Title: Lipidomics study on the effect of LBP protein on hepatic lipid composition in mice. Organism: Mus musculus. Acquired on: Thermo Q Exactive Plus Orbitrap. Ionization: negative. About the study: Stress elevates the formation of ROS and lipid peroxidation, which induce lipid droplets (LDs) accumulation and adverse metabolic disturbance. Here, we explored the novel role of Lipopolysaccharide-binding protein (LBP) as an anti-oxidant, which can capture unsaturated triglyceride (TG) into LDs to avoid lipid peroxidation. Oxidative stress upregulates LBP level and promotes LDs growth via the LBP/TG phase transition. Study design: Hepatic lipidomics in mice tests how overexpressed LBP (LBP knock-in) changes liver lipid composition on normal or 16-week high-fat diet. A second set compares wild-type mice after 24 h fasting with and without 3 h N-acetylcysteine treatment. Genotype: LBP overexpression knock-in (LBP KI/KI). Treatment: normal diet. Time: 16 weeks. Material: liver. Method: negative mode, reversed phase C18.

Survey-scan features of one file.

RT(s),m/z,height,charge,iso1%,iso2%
797,695.591,1.4e5,1,41,-
797,674.583,1.3e5,1,38,-
797,476.795,5.2e4,-,-,-
797,730.819,4.8e4,-,-,-
797,540.901,4.6e4,-,-,-
797,394.850,4.3e4,-,-,-
797,639.854,3.9e4,-,-,-
798,684.611,2.1e5,1,48,-
798,252.776,8.4e4,-,-,-
798,724.801,5.1e4,-,-,-
798,589.898,5.0e4,-,-,-
798,636.824,4.4e4,-,-,-
798,515.893,4.0e4,-,-,-
799,588.688,1.2e5,-,-,-
799,776.812,6.2e4,-,-,-
799,790.518,5.6e4,-,-,-
799,712.835,4.1e4,-,-,-
799,798.807,4.0e4,-,-,-
799,492.896,3.9e4,-,-,-
801,262.767,5.4e4,-,-,-
801,438.871,4.1e4,-,-,-
801,272.834,4.0e4,-,-,-
804,764.502,2.2e5,1,40,-
804,682.595,1.4e5,-,-,-
804,672.567,1.0e5,-,-,-
804,391.894,4.6e4,-,-,-
804,448.848,4.6e4,-,-,-
804,470.869,4.6e4,-,-,-
804,782.827,4.3e4,-,-,-
805,832.640,1.8e5,1,54,49
805,924.575,1.5e5,1,53,-
805,910.656,8.8e4,-,-,-
805,847.686,8.6e4,-,-,-
805,802.814,5.0e4,-,-,-
805,215.028,4.4e4,-,-,-
805,582.806,4.2e4,-,-,-
805,293.210,3.8e4,-,-,-
806,402.882,1.2e5,-,-,-
806,249.962,5.0e4,-,-,-
806,570.835,4.2e4,-,-,-
